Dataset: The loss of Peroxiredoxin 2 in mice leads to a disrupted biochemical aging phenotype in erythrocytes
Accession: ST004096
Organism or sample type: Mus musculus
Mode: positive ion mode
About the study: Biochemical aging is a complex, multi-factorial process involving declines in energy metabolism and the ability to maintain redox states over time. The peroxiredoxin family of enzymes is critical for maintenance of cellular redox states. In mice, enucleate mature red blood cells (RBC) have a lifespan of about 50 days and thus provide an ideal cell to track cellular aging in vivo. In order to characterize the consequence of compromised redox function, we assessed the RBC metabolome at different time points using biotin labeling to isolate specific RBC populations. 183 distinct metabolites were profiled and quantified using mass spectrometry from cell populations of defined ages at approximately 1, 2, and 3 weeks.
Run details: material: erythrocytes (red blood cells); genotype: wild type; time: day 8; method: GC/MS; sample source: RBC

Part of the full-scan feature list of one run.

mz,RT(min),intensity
129.0,13.83,6.4e4
206.4,13.84,2.0e5
77.1,13.84,9.0e4
193.2,13.85,1.3e5
132.6,13.85,7.1e4
69.2,13.85,6.3e4
131.0,13.85,8.6e4
280.7,13.85,1.2e5
131.3,13.85,7.2e4
265.1,13.85,6.3e4
220.5,13.85,5.9e4
205.7,13.86,9.1e4
341.7,13.86,7.0e4
192.2,13.87,7.2e4
146.2,13.87,6.2e4
299.2,13.88,1.4e5
149.0,13.88,9.1e4
71.9,13.88,6.1e4
343.0,13.88,6.8e4
355.1,13.89,8.5e4
190.6,13.90,6.6e4
221.1,13.90,1.5e5
429.2,13.90,7.4e4
149.3,13.90,7.2e4
148.4,13.90,6.6e4
69.2,13.90,5.9e4
220.6,13.90,8.0e4
135.2,13.91,6.7e4
324.9,13.91,6.9e4
73.9,13.92,6.7e4
428.9,13.92,6.6e4
340.3,13.92,5.9e4
205.1,13.93,1.2e5
133.1,13.93,1.8e5
342.1,13.93,7.0e4
97.0,13.93,5.9e4
93.1,13.94,6.8e4
221.2,13.95,9.2e4
327.0,13.96,9.0e4
429.2,13.96,8.0e4
206.1,13.97,1.4e5
325.0,13.98,9.6e4
205.1,13.99,9.2e4
163.0,13.99,5.9e4
267.2,14.00,1.1e5
59.1,14.01,5.8e4
134.5,14.02,5.9e4
149.3,14.02,6.0e4
148.1,14.03,8.7e4
265.1,14.03,7.9e4
72.4,14.05,1.8e5
280.7,14.05,1.3e5
134.0,14.06,5.9e4
59.2,14.07,6.8e4
223.2,14.07,7.0e4
117.0,14.07,6.2e4
129.1,14.07,6.0e4
343.1,14.07,9.1e4
193.2,14.07,7.3e4
131.9,14.07,6.5e4
96.0,14.08,1.6e5
55.1,14.08,8.0e4
190.1,14.08,7.4e4
92.9,14.08,5.9e4
190.8,14.08,1.4e5
146.3,14.08,1.1e5
221.1,14.09,9.5e4
81.1,14.09,6.0e4
135.2,14.09,6.5e4
340.3,14.10,6.6e4
148.1,14.10,9.0e4
280.3,14.10,7.9e4
177.1,14.10,7.6e4
267.3,14.10,5.9e4
131.1,14.11,6.8e4
204.5,14.12,6.3e4
97.0,14.12,6.7e4
190.5,14.13,7.9e4
204.5,14.14,7.3e4
192.1,14.15,1.0e5
205.0,14.15,9.1e4
93.2,14.15,7.0e4
283.4,14.16,6.1e4
146.5,14.17,9.7e4
340.3,14.17,7.0e4
81.0,14.17,6.6e4
300.1,14.17,8.9e4
265.1,14.17,7.7e4
72.2,14.18,1.3e5
206.2,14.19,2.0e5
299.2,14.19,1.3e5
429.1,14.20,1.1e5
220.9,14.20,9.5e4
149.1,14.21,9.4e4
282.0,14.21,9.3e4
192.8,14.21,7.1e4
69.1,14.21,6.6e4
325.0,14.22,1.1e5
249.1,14.22,7.8e4
415.2,14.22,6.4e4
95.1,14.23,8.1e4
96.6,14.23,8.5e4
341.8,14.23,6.9e4
72.1,14.23,6.6e4
193.1,14.24,1.5e5
328.0,14.24,6.1e4
251.0,14.24,5.8e4
192.2,14.25,9.2e4
280.7,14.25,2.0e5
55.1,14.25,7.3e4
265.1,14.25,1.0e5
57.2,14.25,5.9e4
146.8,14.26,2.6e5
135.1,14.26,1.0e5
93.1,14.26,6.1e4
416.1,14.27,7.0e4
340.3,14.27,6.8e4
221.2,14.27,1.5e5
223.0,14.27,5.8e4
249.1,14.28,7.5e4
267.1,14.28,1.0e5
117.0,14.28,7.8e4
71.1,14.29,5.8e4
59.1,14.30,7.1e4
269.2,14.30,6.6e4
177.1,14.30,7.6e4
265.1,14.31,8.7e4
268.0,14.31,7.0e4
197.2,14.31,6.1e4
299.1,14.32,1.4e5
72.2,14.32,1.3e5
190.2,14.32,6.8e4
145.2,14.32,6.4e4
134.9,14.32,9.2e4
163.1,14.32,6.0e4
211.2,14.32,5.8e4
280.3,14.33,1.0e5
266.3,14.33,6.9e4
76.6,14.33,6.6e4
131.1,14.34,7.3e4
103.1,14.34,6.3e4
55.2,14.34,9.8e4
327.0,14.35,1.5e5
146.3,14.35,8.9e4
203.1,14.35,5.9e4
132.5,14.36,1.4e5
355.2,14.36,1.4e5
145.7,14.36,7.1e4
118.7,14.36,5.9e4
203.6,14.36,5.8e4
204.5,14.37,8.8e4
93.1,14.37,8.0e4
120.1,14.37,5.8e4
72.4,14.37,2.0e5
430.1,14.37,7.7e4
71.4,14.37,6.9e4
251.0,14.38,6.3e4
267.1,14.39,1.8e5
280.1,14.39,1.2e5
324.7,14.39,1.1e5
354.5,14.39,6.2e4
239.1,14.39,7.1e4
131.2,14.39,6.6e4
169.1,14.39,1.6e5
97.0,14.39,9.9e4
248.9,14.39,7.8e4
230.3,14.39,6.5e4
109.9,14.39,6.0e4
315.2,14.40,1.8e5
265.1,14.40,1.2e5
340.4,14.40,9.4e4
280.4,14.40,9.0e4
210.1,14.40,7.3e4
178.8,14.40,6.6e4
205.8,14.41,1.5e5
326.9,14.41,9.4e4
163.1,14.41,1.0e5
77.0,14.41,9.7e4
149.1,14.42,1.1e5
72.0,14.42,1.0e5
55.2,14.42,9.7e4
399.1,14.42,6.5e4
415.2,14.42,8.1e4
190.6,14.43,1.9e5
145.3,14.43,7.7e4
72.4,14.44,2.5e5
249.1,14.44,7.0e4
428.9,14.44,9.1e4
129.1,14.44,8.0e4
204.0,14.44,7.0e4
340.5,14.44,1.5e5
145.0,14.44,6.8e4
69.1,14.44,6.6e4
117.9,14.45,6.1e4
429.2,14.45,1.4e5
220.6,14.45,7.6e4
221.2,14.46,1.5e5
359.1,14.46,5.8e4
328.1,14.46,6.5e4
267.3,14.47,1.2e5
